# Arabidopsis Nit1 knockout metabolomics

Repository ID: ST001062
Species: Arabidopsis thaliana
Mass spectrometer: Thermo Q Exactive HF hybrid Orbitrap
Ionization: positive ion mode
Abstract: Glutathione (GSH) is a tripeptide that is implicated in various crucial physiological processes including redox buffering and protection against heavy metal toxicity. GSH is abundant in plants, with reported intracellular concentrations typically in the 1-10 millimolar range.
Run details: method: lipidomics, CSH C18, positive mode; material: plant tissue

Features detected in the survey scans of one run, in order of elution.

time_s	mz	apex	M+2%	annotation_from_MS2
559	894.7559	2.3e7	21
560	899.7113	6.4e6	19
563	149.0236	3.6e7	-	C8H5O3+
570	141.0006	4.3e6	-
578	149.0236	4.1e7	-	C8H5O3+
582	870.7562	7.5e6	20	TG 52:5, C55H96O6 [M+NH4]+
582	875.7114	4.4e6	17	C55H96O6 [M+Na]+
582	149.0236	3.8e7	-	C8H5O3+
583	897.7750	4.8e6	10
584	896.7717	6.8e6	-	TG 54:6, C57H98O6 [M+NH4]+
585	149.0236	4.2e7	-	C8H5O3+
592	158.0273	1.3e7	-
593	141.0006	4.3e6	-
601	149.0236	3.4e7	-	C8H5O3+
604	872.7718	4.3e6	18
605	158.0273	1.2e7	-
610	149.0236	4.1e7	-	C8H5O3+
611	158.0273	1.2e7	-
619	697.5911	4.9e6	12
619	149.0236	4.5e7	-	C8H5O3+
619	692.6357	6.7e6	13	C47H82NO2+
619	397.3836	4.3e6	5
619	840.7611	3.9e6	22
626	301.1415	2.0e7	-
632	149.0236	4.9e7	-	C8H5O3+
632	413.2669	5.5e6	-
643	149.0236	4.2e7	-	C8H5O3+
643	397.3835	6.4e6	6
643	694.6512	5.4e6	13	C47H80O2 [M+NH4]+
643	699.6065	4.2e6	14
644	545.5091	6.8e6	10
648	149.0236	3.8e7	-	C8H5O3+
650	149.0236	4.1e7	-	C8H5O3+
650	158.0273	1.4e7	-
650	141.0006	4.8e6	-
655	149.0236	4.9e7	-	C8H5O3+
659	869.8344	1.9e7	19
659	874.7896	9.2e6	-
663	545.5092	6.1e6	11
663	818.7766	5.9e6	20
